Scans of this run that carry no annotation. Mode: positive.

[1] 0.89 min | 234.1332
225.105	12
212.116	14
207.106	14
197.129	11
192.107	11
187.139	46
185.168	20
184.148	9
183.149	14
173.088	10
169.131	21
167.067	10
166.061	65
165.925	10
161.041	12
157.075	11
156.077	63
140.916	13
139.092	10
138.063	13
137.078	10
120.068	16
118.075	10
116.073	49
111.078	16
110.072	100
102.049	10
86.096	34

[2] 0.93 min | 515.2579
515.261	81
513.331	4
513.280	7
513.247	8
483.264	3
395.200	3
377.187	4
313.150	3
304.136	5
303.137	13
302.133	100
277.087	3
266.162	9
248.146	4
245.172	5
245.129	3
244.164	17
244.127	7
228.134	3
226.151	4
215.134	3
214.120	5
205.082	4
186.120	9
155.080	5
147.108	4
129.101	6
110.071	11

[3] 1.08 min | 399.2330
399.233	100
397.236	2
382.194	2
373.174	1
363.149	1
357.211	2
341.183	1
311.195	2
285.146	2
270.104	1
269.119	2
230.115	5
225.128	2
215.136	4
212.100	2
207.143	1
207.103	2
206.097	6
205.098	18
197.126	9
189.075	5
188.070	19
187.074	1
175.115	6
158.089	7
148.064	2
116.066	3
115.084	2

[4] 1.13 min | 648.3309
648.322	22
584.325	6
583.318	21
566.297	3
470.241	3
445.243	15
444.243	58
443.258	4
442.266	17
272.136	4
255.104	3
245.132	9
244.129	100
244.071	2
231.112	3
230.113	30
227.108	5
213.087	4
173.128	5

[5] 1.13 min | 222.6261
214.088	20
213.156	19
206.169	16
201.123	81
201.100	15
196.134	35
196.065	22
185.170	77
185.088	16
184.105	16
183.152	24
178.078	21
176.106	35
173.124	49
167.087	18
166.113	26
155.069	26
145.081	27
144.085	18
143.092	18
132.082	21
131.046	21
130.049	100
116.068	20
115.083	59
102.060	22
98.994	20
84.039	23

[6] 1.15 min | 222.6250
221.092	24
214.140	17
213.086	63
207.144	40
201.242	11
201.123	72
200.883	32
186.161	28
183.146	51
180.913	29
178.086	31
176.095	44
174.131	43
173.126	100
136.067	40
130.046	79
128.107	34
115.055	41
102.060	41
91.053	21
84.045	67

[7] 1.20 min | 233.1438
229.137	24
223.158	38
219.063	20
218.050	21
197.138	15
190.128	20
179.137	17
178.135	34
166.061	100
156.078	37
155.998	8
129.092	18
125.107	21
124.116	20
120.069	23
116.068	75
99.059	23
96.040	19
86.096	55
86.072	18

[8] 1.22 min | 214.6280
213.128	12
213.085	10
206.125	16
203.064	10
201.126	9
200.109	11
199.106	12
187.142	23
187.098	16
185.130	78
183.132	15
182.105	11
181.095	11
172.995	15
169.105	15
168.105	12
166.125	17
157.131	10
153.102	20
147.078	13
141.104	13
131.116	14
130.049	100
115.089	41
102.058	18
101.111	13
86.093	17
84.044	50

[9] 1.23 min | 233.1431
230.106	8
223.143	60
223.078	11
218.102	18
215.114	12
207.123	11
200.147	13
193.131	14
191.136	23
190.132	16
186.106	14
185.168	36
180.117	13
178.131	48
175.100	15
170.063	17
166.061	100
165.051	14
156.074	35
130.083	20
130.046	17
129.154	16
122.073	16
121.073	11
120.067	12
116.068	71
111.074	15
110.074	53

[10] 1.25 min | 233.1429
223.154	78
221.095	31
217.115	52
214.110	36
213.160	40
209.134	53
193.084	28
191.139	31
188.026	31
187.149	42
187.125	30
185.170	39
182.080	68
180.101	34
179.141	64
178.135	44
171.149	35
171.042	39
167.064	43
166.057	100
162.103	53
156.068	29
147.079	55
132.081	29
120.072	49
116.070	69
110.071	80
109.065	29

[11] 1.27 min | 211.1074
211.111	100
193.967	6
193.128	8
192.103	11
183.152	14
183.112	11
183.096	13
177.102	8
169.093	18
165.063	9
149.045	9
142.099	5
141.102	22
113.112	9
106.065	7
98.059	12
96.081	12

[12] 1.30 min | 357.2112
357.211	100
355.182	15
347.685	12
300.144	10
288.207	10
268.166	27
261.126	11
258.160	14
246.105	10
244.158	11
244.127	17
243.129	14
242.153	22
229.155	17
228.134	11
224.072	13
213.167	13
212.085	13
209.092	14
203.067	12
186.121	14
173.090	23
171.109	16
132.100	12
127.084	16
116.073	20
106.051	12
87.060	10

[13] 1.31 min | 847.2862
847.289	100
807.992	17
749.301	17
732.290	7
701.242	6
604.245	7
603.235	8
588.290	6
582.327	18
572.149	6
545.289	9
475.190	6
474.175	27
444.241	12
428.253	27
428.192	8
346.164	6
345.159	10
328.124	14
310.104	22
282.107	18
276.130	16
259.109	8
244.128	42
241.080	6
230.110	7
187.108	7
165.105	8

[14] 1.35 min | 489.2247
489.232	47
487.322	17
487.255	45
487.201	19
486.253	64
390.198	20
373.170	25
262.136	22
262.099	22
261.147	23
260.151	20
258.107	20
245.112	48
245.076	22
244.166	53
244.128	52
244.090	21
240.127	18
231.097	66
230.109	18
229.157	100
228.134	20
217.078	16
215.141	23
203.099	73
201.126	32
185.090	18
147.075	29

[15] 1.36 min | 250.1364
247.146	15
235.118	36
220.153	9
220.118	6
219.147	52
213.131	6
207.124	7
201.067	7
197.127	8
189.104	6
185.090	7
183.139	7
166.086	8
159.094	13
157.078	14
156.074	37
156.045	6
148.060	8
129.106	7
121.077	6
120.081	100
118.061	6
116.073	7
111.059	6
110.071	29
105.047	6
104.054	9
103.059	6

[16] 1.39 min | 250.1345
248.134	14
247.143	26
239.123	7
237.122	8
235.119	27
226.154	17
220.137	12
219.149	94
207.107	12
204.053	9
199.185	7
189.112	8
185.070	9
179.116	7
169.134	8
162.108	7
156.076	82
156.009	9
144.111	9
143.118	13
138.067	9
130.091	7
121.083	13
120.080	100
116.065	7
111.074	8
110.072	36
86.096	13

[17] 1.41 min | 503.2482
503.242	100
501.260	24
500.266	13
487.206	9
469.189	12
373.134	15
372.150	35
345.188	11
344.180	60
331.165	17
310.109	10
302.155	8
298.141	9
296.084	11
261.140	13
245.108	8
244.128	54
243.134	22
243.107	57
241.083	11
230.115	12
227.095	17
226.121	10
226.080	11
199.110	10
198.089	11
187.106	83
132.075	21

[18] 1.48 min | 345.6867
345.685	49
344.179	20
335.143	14
263.137	16
262.140	100
244.169	11
244.128	42
229.116	35
227.104	21
217.134	9
217.083	11
216.144	12
215.138	71
203.071	10
201.123	47
198.124	10
188.143	18
187.145	81
187.110	15
185.056	11
173.129	70
147.114	29
147.056	9
134.045	19
130.090	13
129.102	18
87.102	13
86.098	74

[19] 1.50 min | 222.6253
214.112	6
213.163	11
213.114	4
207.060	5
201.122	53
197.128	4
196.134	9
194.111	4
185.160	4
177.111	8
176.048	7
175.091	5
174.130	19
173.127	100
173.100	5
165.102	5
147.074	9
132.057	4
131.062	5
130.049	80
128.070	4
121.070	6
116.087	6
116.039	4
115.087	36
98.060	3
88.041	4
84.044	23

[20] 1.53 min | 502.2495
502.251	42
500.269	16
499.286	6
499.259	6
487.177	8
385.167	6
346.184	6
345.184	8
344.180	33
331.161	16
316.159	7
314.135	6
301.142	10
298.137	9
261.149	9
258.105	6
253.131	12
245.130	9
244.128	31
244.091	13
241.081	8
229.114	8
227.099	12
217.082	8
203.077	6
199.069	13
188.112	6
187.107	100

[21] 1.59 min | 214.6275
213.125	3
199.119	2
186.127	5
185.127	25
183.146	3
183.115	3
169.105	3
168.101	5
166.123	6
161.068	2
158.135	3
157.132	21
148.079	2
147.077	8
131.057	6
130.049	100
126.014	2
116.073	2
115.085	18
115.068	6
102.056	4
101.075	4
84.042	8

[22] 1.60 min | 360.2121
360.207	57
358.203	19
330.216	17
298.124	8
272.178	10
253.154	13
251.138	13
247.127	9
247.084	9
246.107	12
245.079	8
244.108	15
240.134	9
228.178	19
227.173	100
212.092	9
204.108	13
199.179	39
188.124	8
185.123	8
181.095	8
147.108	10
137.072	9
129.099	19
116.070	28
114.093	17
110.065	11
86.094	9

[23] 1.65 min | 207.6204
206.059	23
199.092	15
190.061	16
189.069	30
181.095	25
178.061	8
171.110	37
171.056	27
166.121	19
147.051	8
143.116	46
131.056	20
130.050	100
130.016	20
120.080	17
115.084	20
110.073	14
95.046	17
86.095	21
83.004	4

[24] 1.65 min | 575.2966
575.298	100
573.286	20
572.313	4
558.288	3
557.291	4
486.219	5
444.252	3
443.247	9
373.133	2
350.139	3
349.132	10
342.201	5
332.175	3
331.164	2
331.125	2
245.129	3
244.131	8
244.092	6
234.108	11
227.176	6
227.100	8
217.080	9
215.136	2
199.181	14
199.109	3
197.125	2
189.085	2
133.062	5

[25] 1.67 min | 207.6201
206.057	21
205.096	9
199.105	12
194.099	16
190.080	11
189.075	12
189.054	13
181.091	8
179.060	9
175.118	12
171.108	37
165.063	12
160.078	8
160.012	14
156.064	15
149.108	12
147.076	11
143.111	17
136.070	14
130.047	100
125.072	12
119.084	10
115.085	37
110.065	18
102.051	14
86.084	14
85.035	12
84.034	11

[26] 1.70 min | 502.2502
502.253	88
500.273	52
385.173	8
373.136	12
345.185	17
344.180	83
331.161	25
317.141	6
302.142	6
301.148	16
286.175	8
264.136	6
261.142	9
245.131	7
244.127	39
244.093	19
242.149	19
241.088	7
238.121	6
229.117	11
227.103	23
226.119	8
225.118	10
204.096	6
203.102	9
199.107	14
199.070	8
187.107	100

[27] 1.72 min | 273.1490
273.148	13
271.172	11
266.118	10
262.142	14
255.147	13
244.120	10
233.098	17
231.115	20
230.114	100
228.111	11
224.106	13
213.091	18
208.062	10
195.076	20
183.148	10
183.116	11
175.100	15
168.106	14
136.079	11
132.104	16
130.055	17
129.104	26
128.107	13
120.074	12
119.082	24
118.086	29
116.074	11
106.050	17

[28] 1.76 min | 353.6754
353.680	10
352.151	12
292.131	9
263.100	10
261.199	7
260.197	41
259.126	11
245.078	8
244.126	52
235.115	10
233.087	8
227.108	9
227.069	8
203.085	31
187.105	9
176.096	9
175.088	100
150.059	8
147.113	17
147.091	8
131.091	7
130.036	10
127.085	48
120.076	15
116.067	11
110.069	7
104.053	10
102.054	12

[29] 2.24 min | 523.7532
521.264	32
504.245	12
454.190	9
436.171	22
408.186	12
388.150	9
315.176	13
314.169	52
279.130	63
271.122	10
263.087	13
247.109	9
245.106	13
244.128	41
244.096	11
240.140	10
227.112	74
217.119	100
213.123	30
209.102	14
187.110	12
183.145	10
181.096	17
173.092	12
133.058	9
129.103	14
110.071	94
86.096	12

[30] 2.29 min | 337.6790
268.167	4
261.120	10
245.134	11
244.129	100
233.129	16
227.100	9
172.118	4
171.113	35
147.074	9
144.121	6
143.117	58
130.051	8
84.045	2

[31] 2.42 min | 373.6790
373.682	4
356.121	6
342.181	5
341.681	7
284.202	3
264.133	9
261.067	3
260.078	10
259.073	79
246.170	3
245.169	12
245.131	6
244.164	100
231.080	6
226.154	7
218.136	7
217.132	29
215.135	3
196.078	6
195.075	40
178.049	4
176.038	4
171.110	4
168.083	5
167.080	45
147.112	10
143.117	8
129.102	6

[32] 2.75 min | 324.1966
322.189	35
280.158	4
279.145	5
278.135	2
277.129	2
262.131	2
261.131	11
259.156	3
251.145	3
244.130	12
233.141	6
229.159	4
227.102	7
213.158	7
210.107	3
209.102	32
193.081	3
192.075	10
185.161	13
183.146	3
181.110	9
172.108	2
169.137	2
166.062	6
117.072	3
116.070	100
110.072	4
86.099	8

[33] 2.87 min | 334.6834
298.172	6
294.159	6
261.153	12
239.137	13
233.157	7
231.160	9
230.154	14
230.123	6
229.151	79
229.116	33
215.137	7
213.094	6
212.103	73
202.126	10
201.122	100
197.101	7
195.075	13
185.163	5
185.106	6
184.107	6
183.151	6
183.118	6
174.129	12
167.081	18
156.082	5
120.078	9
116.073	6
86.096	13

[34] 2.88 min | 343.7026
342.180	3
341.182	3
312.180	3
311.177	5
278.152	4
253.092	4
249.136	4
243.131	10
230.156	13
230.113	10
229.153	100
225.094	5
218.136	3
217.132	7
215.138	13
214.133	18
213.157	8
211.141	4
198.106	2
197.104	4
186.137	5
183.148	4
169.106	14
164.082	3
157.107	2
156.083	4
120.079	5
116.070	12

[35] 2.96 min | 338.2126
333.214	3
332.210	2
291.169	3
279.140	8
261.137	8
253.126	3
251.138	5
244.124	3
238.134	6
238.104	3
237.133	41
234.146	2
233.139	5
228.178	3
228.108	2
223.158	5
220.107	14
215.135	6
209.138	3
192.120	3
166.064	12
164.120	4
138.064	4
117.076	10
116.070	100
111.071	3
110.072	7
86.081	3

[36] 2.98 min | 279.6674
269.200	2
264.133	3
263.138	7
213.124	3
200.146	4
199.144	30
197.129	10
196.119	2
195.108	5
183.131	16
182.115	6
180.107	4
172.143	6
171.148	40
169.136	9
167.118	4
167.090	6
166.086	65
166.048	3
126.057	3
121.084	5
120.081	100

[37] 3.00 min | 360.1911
360.190	100
358.209	26
349.193	6
344.153	6
341.185	12
331.172	9
330.215	8
289.135	8
270.144	6
269.168	8
268.169	7
263.139	42
248.110	7
245.069	7
227.097	7
219.129	6
213.122	8
203.116	8
195.115	7
185.164	8
180.088	7
175.108	8
169.132	13
160.107	6
142.120	7
120.086	8
116.067	6
98.086	8

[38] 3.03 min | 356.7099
342.218	3
339.200	3
337.199	7
336.194	4
320.170	5
291.153	7
270.100	2
250.107	3
241.144	7
240.144	35
230.153	12
230.124	3
230.100	3
229.153	100
223.117	7
217.127	7
213.153	3
197.098	5
192.094	2
187.103	2
183.125	12
181.097	6
180.117	3
165.116	2
126.094	5
123.096	2
117.067	2
116.070	9

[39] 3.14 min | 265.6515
263.158	23
256.146	20
229.156	20
229.128	16
227.107	18
217.134	14
217.114	14
199.123	10
185.869	11
183.150	19
167.069	5
155.079	47
132.101	24
127.087	100
86.093	15

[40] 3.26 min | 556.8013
460.209	9
455.263	12
376.188	15
361.186	16
360.192	100
342.187	18
333.149	10
332.140	53
326.212	17
284.126	6
263.140	25
245.126	10
230.162	7
230.113	26
229.155	15
229.094	9
228.133	6
227.105	19
217.130	11
200.143	6
199.145	20
199.106	15
183.151	10
171.149	32
136.079	9
117.075	7
116.071	32
106.051	11

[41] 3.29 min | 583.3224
581.356	8
581.318	12
580.318	15
512.273	8
441.254	14
440.255	8
334.175	11
327.215	9
326.209	19
263.136	14
262.174	8
245.118	15
244.127	15
244.096	9
231.148	9
231.101	8
230.157	50
230.113	29
229.155	100
227.103	8
217.125	12
216.143	11
212.102	10
211.143	12
203.090	10
185.093	11
183.151	9
116.072	34

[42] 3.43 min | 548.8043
507.251	6
455.267	5
419.721	6
399.212	7
365.216	12
343.186	5
342.183	18
337.221	21
271.165	6
270.180	18
263.137	12
252.135	5
246.117	5
245.111	91
244.129	12
243.171	5
235.143	8
232.096	5
231.096	31
230.110	100
229.153	22
225.156	5
217.132	17
213.088	8
183.152	9
171.113	23
136.077	5
86.097	5

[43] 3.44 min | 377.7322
377.728	8
376.174	5
361.190	4
342.210	6
318.133	5
298.201	4
297.197	4
296.195	10
291.142	8
290.139	12
283.195	5
282.188	24
265.168	4
263.128	4
254.200	5
237.166	7
230.155	13
229.154	100
229.110	7
227.106	4
225.168	5
223.144	4
217.134	8
197.104	9
195.147	9
183.149	4
180.150	4
116.071	14

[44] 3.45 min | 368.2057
304.151	6
294.160	6
293.161	10
293.135	6
275.149	5
266.160	5
265.173	7
263.149	6
263.125	9
261.124	7
249.156	5
244.128	9
239.142	5
235.139	7
233.136	6
230.153	10
229.153	61
226.163	5
221.123	6
217.132	13
213.161	10
211.143	9
185.171	13
185.089	5
152.086	9
120.080	31
118.061	7
116.069	100

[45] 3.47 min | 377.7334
360.194	14
336.146	12
317.198	10
296.198	16
296.166	18
294.182	13
294.150	11
263.135	13
244.134	13
240.162	10
230.133	20
229.153	100
227.135	14
227.101	13
225.143	11
221.157	11
216.073	11
213.775	12
197.132	15
197.099	15
195.153	17
184.109	17
172.114	11
166.048	12
148.060	10
138.127	12
120.081	22
118.088	21

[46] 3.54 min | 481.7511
471.226	12
443.227	5
415.235	11
387.244	7
327.175	4
326.175	20
325.178	4
298.176	8
268.166	15
247.140	4
246.125	4
245.127	27
244.128	4
229.152	13
227.101	45
226.114	4
224.110	11
223.107	90
219.149	4
218.134	6
217.131	29
211.147	4
199.108	12
172.112	4
171.113	20
143.118	7
121.085	10
120.080	100

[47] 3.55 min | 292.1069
292.110	100
275.105	12
274.102	39
266.114	4
265.121	4
264.111	14
258.094	3
250.070	2
249.104	3
248.090	4
247.089	19
234.054	3
233.064	3
229.160	5
228.156	5
223.085	5
220.098	7
199.058	4
189.082	3
185.066	4
174.125	1
171.055	4
166.053	2
161.063	7
160.060	14
146.047	6
130.062	6
120.046	5

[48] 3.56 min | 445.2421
399.197	22
384.231	19
383.226	55
361.195	11
360.196	17
298.167	8
287.184	11
286.177	28
271.104	12
264.135	19
263.137	72
245.126	45
241.157	7
237.143	8
235.143	95
229.154	100
218.134	7
217.131	33
217.078	10
206.090	7
184.106	7
183.143	13
181.099	9
173.126	15
155.086	7
136.074	34
116.073	24
110.072	7

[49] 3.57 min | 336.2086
318.117	11
314.157	10
297.193	13
296.208	12
294.177	20
279.172	24
279.121	17
253.039	10
252.198	9
245.114	20
245.087	10
234.196	11
218.136	10
217.139	41
212.141	9
212.105	10
199.143	42
195.114	50
180.098	10
177.098	9
171.154	30
167.120	21
132.100	38
126.055	16
121.087	23
120.078	100
87.095	12
86.099	14

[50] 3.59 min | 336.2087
315.185	16
314.177	11
296.201	21
294.176	16
291.164	11
279.170	18
245.189	11
245.136	16
229.119	16
218.129	11
200.149	21
199.145	45
197.132	14
195.123	13
186.169	11
185.106	11
182.118	11
172.156	10
172.117	15
171.143	40
169.121	11
167.120	14
132.102	100
121.081	13
120.082	89
120.063	14
116.073	19
86.095	23

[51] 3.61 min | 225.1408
225.143	88
209.107	14
208.134	27
207.252	5
207.130	100
206.107	15
205.110	21
182.139	9
179.095	13
169.083	17

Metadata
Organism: Staphylococcus epidermidis
Instrument: maXis
Preparation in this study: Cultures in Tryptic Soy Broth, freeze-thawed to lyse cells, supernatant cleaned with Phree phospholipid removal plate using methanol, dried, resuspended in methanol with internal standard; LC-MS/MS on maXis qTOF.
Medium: Tryptic Soy Broth
Setting: healthy human skin isolate
Extract: methanol
Material: bacterial culture supernatant extract
Study: Staphylococcus healthy skin isolates
